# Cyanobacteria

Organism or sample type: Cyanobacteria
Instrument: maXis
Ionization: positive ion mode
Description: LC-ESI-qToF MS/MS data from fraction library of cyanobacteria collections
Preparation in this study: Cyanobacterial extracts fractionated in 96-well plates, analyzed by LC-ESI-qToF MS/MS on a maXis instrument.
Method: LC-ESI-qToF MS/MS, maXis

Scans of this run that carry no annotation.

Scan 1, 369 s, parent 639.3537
big peaks, > 25 %: 596.336, 597.339. mid-size peaks, 5–25 %: 151.145, 158.973, 175.040, 191.146, 208.083, 218.114, 243.118, 244.132, 287.137, 303.957, 363.190, 383.176, 383.234, 391.827, 403.171, 417.295, 453.885, 457.337, 459.292, 491.867, 503.308, 516.955, 521.379, 522.302, 541.249, 548.195, 567.579, 569.326, 570.759, 571.182, 599.348, 600.292, 616.327, 619.463.

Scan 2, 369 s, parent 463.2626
big peaks, > 25 %: 193.145, 200.097, 215.092, 237.168, 279.200, 292.026, 310.099, 338.160, 343.913, 375.215, 385.184, 393.203, 393.234, 394.259, 400.053, 403.219, 404.259, 406.253, 414.187, 427.295, 442.181, 444.287, 448.332, 460.297, 461.282.

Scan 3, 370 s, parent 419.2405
big peaks, > 25 %: 127.152, 133.086, 149.030, 150.032, 155.072, 184.161, 220.929, 250.107, 264.961, 273.254, 276.186, 288.197, 292.128, 299.292, 300.919, 304.190, 311.288, 315.041, 325.297, 337.258, 339.211, 340.065, 347.179, 348.189, 350.281, 350.892, 357.215, 358.237, 359.256, 373.140, 373.278, 381.324, 393.155, 396.191, 417.193, 417.248.

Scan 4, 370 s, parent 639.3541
big peaks, > 25 %: 181.144, 262.084, 288.954, 293.064, 300.905, 319.111, 354.033, 369.081, 408.240, 408.803, 418.083, 431.930, 444.960, 451.294, 483.221, 490.222, 505.430, 515.838, 530.797, 530.838, 550.032, 551.236, 553.298, 569.096, 574.043, 596.329, 597.337, 617.775, 618.344, 636.349, 637.374, 637.718. mid-size peaks, 5–25 %: 352.732, 363.198.

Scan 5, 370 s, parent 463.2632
big peaks, > 25 %: 111.036, 127.041, 135.118, 152.039, 155.069, 161.135, 168.147, 171.073, 176.933, 188.069, 189.061, 192.941, 199.093, 200.094, 215.086, 215.145, 240.195, 242.198, 280.181, 311.267, 327.932, 337.147, 342.969, 385.231, 391.197, 398.233, 405.239, 419.252, 421.172, 427.307, 444.297, 456.431, 461.268, 461.366.

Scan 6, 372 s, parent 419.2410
big peaks, > 25 %: 111.055, 142.055, 149.044, 155.052, 158.019, 164.073, 165.168, 175.043, 178.995, 180.064, 207.180, 218.964, 239.121, 240.973, 293.139, 294.134, 302.173, 306.208, 314.811, 320.207, 335.166, 336.260, 337.244, 339.826, 351.149, 358.236, 361.223, 394.869, 398.034, 409.290, 410.233, 414.722, 417.151, 417.233, 417.303.

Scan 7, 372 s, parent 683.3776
big peaks, > 25 %: 134.024, 158.963, 169.049, 230.932, 261.096, 262.919, 272.939, 273.120, 278.097, 288.930, 312.152, 319.186, 359.196, 366.784, 369.858, 398.249, 404.254, 407.268, 458.289, 461.298, 543.347, 568.252, 596.339, 597.331, 651.833, 652.865, 679.367, 679.473, 680.469, 681.303, 681.437, 681.477.

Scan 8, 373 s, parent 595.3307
big peaks, > 25 %: 143.088, 177.155, 207.097, 216.097, 237.089, 252.119, 252.163, 270.970, 274.127, 349.947, 361.208, 363.184, 364.187, 365.193, 369.177, 372.138, 383.194, 390.254, 442.229, 458.922, 483.248, 485.325, 509.127, 509.269, 520.340, 522.297, 523.312, 529.286, 531.339, 532.390, 533.409, 562.755, 571.753, 574.349, 577.175, 593.369.

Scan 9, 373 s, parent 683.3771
big peaks, > 25 %: 133.992, 181.085, 257.246, 295.204, 315.179, 316.877, 328.134, 341.204, 365.969, 369.047, 406.326, 413.949, 450.290, 452.153, 459.284, 500.385, 501.253, 503.268, 511.285, 537.682, 596.025, 601.341, 637.734, 658.857, 668.354, 669.419, 679.377, 679.422, 680.382, 680.491, 681.165, 681.474.

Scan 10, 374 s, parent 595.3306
big peaks, > 25 %: 147.078, 149.081, 156.069, 165.112, 195.072, 200.092, 204.105, 227.123, 227.204, 229.076, 246.109, 252.192, 263.142, 321.811, 363.189, 364.187, 374.699, 376.191, 380.168, 383.183, 408.334, 429.956, 433.379, 469.238, 476.284, 483.244, 509.265, 515.075, 519.088, 522.780, 529.328, 546.374, 549.296, 592.357, 593.364, 593.749.

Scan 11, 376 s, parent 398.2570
big peaks, > 25 %: 121.064, 230.138, 231.144, 238.217, 239.217, 266.212, 271.156. mid-size peaks, 5–25 %: 125.112, 128.964, 139.837, 140.922, 147.086, 163.109, 165.089, 183.105, 192.938, 198.006, 201.007, 211.122, 229.127, 232.149, 240.838, 247.215, 265.941, 267.215, 299.158, 317.695, 321.173, 337.250, 338.127, 343.656, 359.151, 360.256, 376.152, 380.277, 382.281.

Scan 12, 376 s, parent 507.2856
big peaks, > 25 %: 144.080, 189.119, 206.097, 220.099, 229.163, 257.767, 259.104, 284.162, 289.174, 300.174, 317.670, 325.932, 328.196, 329.186, 352.224, 370.888, 371.225, 372.177, 378.239, 391.910, 403.759, 409.778, 415.744, 421.231, 422.209, 442.229, 447.343, 452.852, 454.750, 461.786, 464.042, 466.213, 469.277, 475.491, 504.277, 504.787.

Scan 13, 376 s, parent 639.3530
big peaks, > 25 %: 575.394, 637.391. mid-size peaks, 5–25 %: 109.107, 159.971, 246.115, 249.108, 280.225, 287.151, 290.105, 318.859, 319.194, 328.145, 341.200, 352.221, 371.156, 376.248, 379.208, 398.913, 418.253, 449.973, 501.280, 515.373, 516.388, 533.828, 562.259, 568.219, 569.282, 576.386, 578.643, 594.383, 607.376, 619.270, 635.365, 636.379, 636.411, 636.454.

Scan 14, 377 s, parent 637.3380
big peaks, > 25 %: 361.199, 515.371, 516.377, 575.391, 576.393, 593.402. mid-size peaks, 5–25 %: 136.091, 151.897, 167.138, 247.221, 287.134, 290.268, 301.199, 333.207, 337.144, 337.703, 361.271, 362.209, 363.181, 380.221, 417.268, 418.264, 430.922, 447.306, 463.311, 498.269, 513.364, 517.383, 533.385, 534.384, 563.237, 577.410, 593.318, 594.405, 599.289, 634.461.

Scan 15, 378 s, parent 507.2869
big peaks, > 25 %: 142.061, 155.066, 164.113, 164.997, 200.110, 224.039, 235.102, 307.226, 318.054, 328.186, 329.195, 342.208, 356.896, 381.177, 381.198, 421.217, 441.342, 452.318, 454.750, 499.326, 504.221, 504.281, 504.779, 505.285, 505.331. mid-size peaks, 5–25 %: 126.066, 173.077, 188.078, 194.933, 239.115, 239.949, 374.168, 441.305, 449.804, 467.144, 491.188.

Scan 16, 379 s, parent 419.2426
big peaks, > 25 %: 293.134, 306.204, 333.165. mid-size peaks, 5–25 %: 142.058, 155.069, 307.207, 336.256, 358.231.

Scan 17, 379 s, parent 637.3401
big peaks, > 25 %: 361.198, 515.370, 575.390, 576.394. mid-size peaks, 5–25 %: 361.267, 362.202, 379.209, 417.259, 418.266, 516.375, 533.379, 534.385, 577.391, 593.401, 594.405. small peaks, ≤ 5 %: 265.177, 273.184, 301.183, 333.202, 351.217, 357.242, 358.241, 380.213, 401.312, 419.267, 435.234, 435.273, 436.278, 517.380, 549.334, 550.343, 554.263, 568.347, 595.397, 635.259.

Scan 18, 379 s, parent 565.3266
big peaks, > 25 %: 123.117, 167.071, 291.159, 293.228, 529.352, 530.348. mid-size peaks, 5–25 %: 119.088, 124.079, 133.070, 141.125, 155.083, 167.147, 173.134, 181.160, 199.145, 203.109, 204.109, 227.192, 273.163, 303.195, 329.208, 389.233, 407.334, 423.315, 425.337, 443.356, 451.321, 469.330, 485.360, 485.394, 498.288, 505.352, 536.285, 547.350, 548.366, 562.356.

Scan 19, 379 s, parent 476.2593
big peaks, > 25 %: 344.219. mid-size peaks, 5–25 %: 133.107, 138.049, 148.069, 154.087, 164.073, 166.085, 176.069, 189.164, 194.077, 195.087, 203.015, 205.072, 210.071, 249.067, 252.123, 276.127, 280.165, 301.240, 306.207, 308.146, 323.176, 345.222, 362.229, 363.229, 404.163, 406.260, 406.346, 430.187, 436.301, 439.150, 441.831, 453.322, 455.773, 458.288, 474.064.

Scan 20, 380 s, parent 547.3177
big peaks, > 25 %: 105.070, 127.033, 145.097, 149.127, 151.133, 156.980, 177.112, 183.109, 188.086, 197.013, 214.035, 238.116, 247.199, 248.217, 281.766, 282.186, 286.174, 287.148, 291.235, 313.193, 329.224, 347.253, 356.903, 358.224, 371.264, 397.099, 404.155, 404.310, 425.200, 462.321, 486.394, 497.975, 510.219, 515.436, 525.672, 529.379.

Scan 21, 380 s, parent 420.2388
big peaks, > 25 %: 293.135, 306.204, 307.207, 333.164, 418.258. mid-size peaks, 5–25 %: 288.192, 417.769.

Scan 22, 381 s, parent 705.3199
big peaks, > 25 %: 637.390, 638.393. mid-size peaks, 5–25 %: 361.197, 515.373, 575.389, 576.391, 639.395. small peaks, ≤ 5 %: 183.056, 214.125, 265.172, 331.180, 417.252, 419.232, 420.316, 421.227, 421.279, 455.188, 456.360, 490.276, 504.777, 514.624, 516.363, 534.380, 545.341, 549.349, 558.944, 577.370, 592.819, 592.906, 593.412, 594.402, 620.368, 637.634, 638.514, 640.396, 642.404.

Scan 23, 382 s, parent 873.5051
big peaks, > 25 %: 420.271, 476.299, 477.302. mid-size peaks, 5–25 %: 419.275, 421.275, 458.284, 478.281. small peaks, ≤ 5 %: 306.204, 308.147, 344.218, 422.282, 479.283, 637.405.

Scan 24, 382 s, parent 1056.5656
big peaks, > 25 %: 442.253, 637.393, 638.393. mid-size peaks, 5–25 %: 328.184, 443.258, 639.400. small peaks, ≤ 5 %: 420.277, 466.261, 575.391, 576.388, 577.404, 622.414, 637.525, 640.393, 655.263, 861.525, 1051.603, 1052.634.

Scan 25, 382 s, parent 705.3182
big peaks, > 25 %: 637.393, 638.393. mid-size peaks, 5–25 %: 172.150, 361.197, 379.214, 417.254, 420.270, 515.378, 575.391, 576.390, 593.398, 639.399. small peaks, ≤ 5 %: 217.073, 217.123, 219.121, 265.154, 275.199, 333.209, 347.158, 363.201, 384.211, 422.275, 435.233, 442.257, 476.321, 478.294, 504.273, 504.784, 517.386, 533.373, 543.354, 560.239, 568.211, 594.416, 701.937, 703.572.

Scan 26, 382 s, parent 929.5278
big peaks, > 25 %: 476.300, 477.300. mid-size peaks, 5–25 %: 458.287, 478.279, 479.277, 534.315. small peaks, ≤ 5 %: 308.144, 344.221, 362.232, 419.273, 436.320, 456.287, 474.275, 504.281, 533.309, 535.305.

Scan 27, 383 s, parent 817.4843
big peaks, > 25 %: 420.273. mid-size peaks, 5–25 %: 419.276, 421.276, 422.277. small peaks, ≤ 5 %: 306.204.

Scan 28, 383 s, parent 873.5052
big peaks, > 25 %: 420.272, 476.298, 477.301. mid-size peaks, 5–25 %: 308.150, 344.218, 362.232, 419.276, 421.278, 478.281. small peaks, ≤ 5 %: 306.206, 345.218, 363.229, 422.280, 458.287, 459.286, 479.281.

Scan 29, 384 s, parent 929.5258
big peaks, > 25 %: 476.298, 477.303, 478.275. mid-size peaks, 5–25 %: 222.200, 344.228, 362.229, 419.272, 437.305, 442.244, 458.293, 479.292, 533.306, 534.306, 535.307, 566.330, 633.376, 638.397, 861.524, 929.513. small peaks, ≤ 5 %: 207.121, 310.124, 328.188, 363.239, 384.218, 393.196, 406.253, 407.169, 422.248, 436.306, 532.322, 533.805, 627.378, 637.392, 643.375, 748.448, 914.517.

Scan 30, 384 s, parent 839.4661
big peaks, > 25 %: 328.186, 442.254, 443.256. mid-size peaks, 5–25 %: 329.191, 419.281, 420.279, 437.248, 443.339. small peaks, ≤ 5 %: 209.127, 280.112, 315.236, 326.990, 327.728, 330.186, 331.189, 391.238, 398.289, 420.708, 421.261, 423.279, 443.109, 444.266, 476.303, 486.303, 512.938, 584.219, 591.404, 592.414, 593.386, 607.374, 637.403, 649.288, 819.524, 820.527, 821.555, 837.583.
